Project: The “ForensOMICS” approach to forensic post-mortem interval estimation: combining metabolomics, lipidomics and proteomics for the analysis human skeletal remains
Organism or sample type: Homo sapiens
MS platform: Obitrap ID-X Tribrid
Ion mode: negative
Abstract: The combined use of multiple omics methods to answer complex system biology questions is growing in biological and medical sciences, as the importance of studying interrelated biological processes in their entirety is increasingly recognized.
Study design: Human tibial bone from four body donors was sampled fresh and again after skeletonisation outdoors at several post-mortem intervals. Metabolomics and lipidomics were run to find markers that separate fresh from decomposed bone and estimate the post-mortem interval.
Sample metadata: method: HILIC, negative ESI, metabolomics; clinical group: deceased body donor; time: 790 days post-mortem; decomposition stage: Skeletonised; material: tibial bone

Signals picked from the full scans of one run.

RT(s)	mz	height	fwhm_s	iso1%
172	685.560	1.0e5	7	65
172	482.331	1.0e5	12	-
172	397.330	1.0e5	8	31
172	590.279	9.7e4	8	41
172	370.242	8.8e4	10	-
172	422.111	8.3e4	11	-
172	377.299	8.3e4	11	-
172	641.512	8.1e4	5	46
172	683.420	7.9e4	14	-
172	439.352	7.2e4	13	-
172	567.410	7.1e4	6	-
172	606.321	6.6e4	10	-
172	684.423	6.5e4	12	40
172	469.127	6.1e4	15	-
172	400.146	5.9e4	6	-
172	561.301	5.3e4	11	-
172	410.292	5.2e4	8	-
172	764.576	5.2e4	12	65
172	383.351	5.0e4	7	-
172	650.366	4.6e4	16	-
172	452.311	4.6e4	14	-
172	751.140	4.6e4	10	-
172	411.204	4.5e4	6	-
172	643.523	4.2e4	4	-
172	807.426	4.1e4	7	-
172	780.561	4.1e4	8	57
172	581.386	3.9e4	4	-
172	475.325	3.9e4	5	-
172	586.357	3.8e4	9	-
172	612.298	3.8e4	9	-
172	655.568	3.7e4	5	-
172	448.994	3.7e4	13	-
172	508.372	3.4e4	8	52
172	689.170	3.3e4	7	-
172	500.965	3.2e4	8	-
172	460.328	3.2e4	4	-
172	417.222	2.9e4	6	-
172	365.304	2.8e4	4	-
172	475.374	2.7e4	5	-
172	640.297	2.6e4	8	-
172	573.344	2.6e4	10	-
172	557.382	2.6e4	4	-
172	436.308	2.4e4	11	-
172	747.527	2.4e4	6	-
172	547.312	2.3e4	4	-
173	641.374	1.2e5	14	51
173	527.287	1.2e5	11	37
173	570.337	1.0e5	11	-
173	683.153	6.1e4	10	-
173	449.159	5.9e4	8	43
173	612.390	5.5e4	11	-
173	375.255	5.1e4	12	-
173	649.370	4.9e4	15	-
173	625.259	4.2e4	15	-
173	537.320	3.9e4	8	-
173	774.484	3.8e4	12	-
173	362.939	3.6e4	11	-
173	614.491	3.5e4	5	-
173	468.894	3.5e4	8	-
173	393.285	3.3e4	5	-
173	480.958	3.3e4	16	-
173	604.459	3.2e4	5	-
173	819.129	3.1e4	9	-
173	1106.965	3.1e4	5	-
173	412.271	3.0e4	9	-
173	1046.001	3.0e4	4	-
173	367.320	2.8e4	10	-
173	429.177	2.8e4	8	-
173	663.517	2.6e4	6	-
173	523.435	2.5e4	8	-
173	511.282	2.5e4	6	-
173	700.444	2.4e4	8	-
174	600.373	8.2e4	13	-
174	494.150	5.7e4	16	29
174	498.968	5.4e4	11	-
174	437.311	4.0e4	8	-
174	737.481	3.9e4	3	-
174	634.343	2.8e4	19	-
174	441.160	2.7e4	5	-
174	379.295	2.6e4	14	-
174	361.162	2.5e4	8	-
174	1104.968	8.1e4	5	-
174	489.320	5.8e4	12	-
174	419.300	4.1e4	6	-
174	608.319	3.3e4	6	-
175	688.389	6.2e4	17	69
175	356.305	6.1e4	8	25
175	606.437	5.9e4	5	47
175	361.124	5.3e4	12	-
175	585.484	3.9e4	7	-
175	494.973	3.7e4	11	-
175	367.085	3.5e4	15	-
175	757.157	3.2e4	7	-
175	562.305	3.0e4	9	-
175	453.299	2.8e4	5	-
175	525.363	2.5e4	5	-
175	366.279	2.3e4	6	-
175	379.177	1.2e5	6	-
175	605.403	1.1e5	5	41
175	615.166	9.5e4	8	-
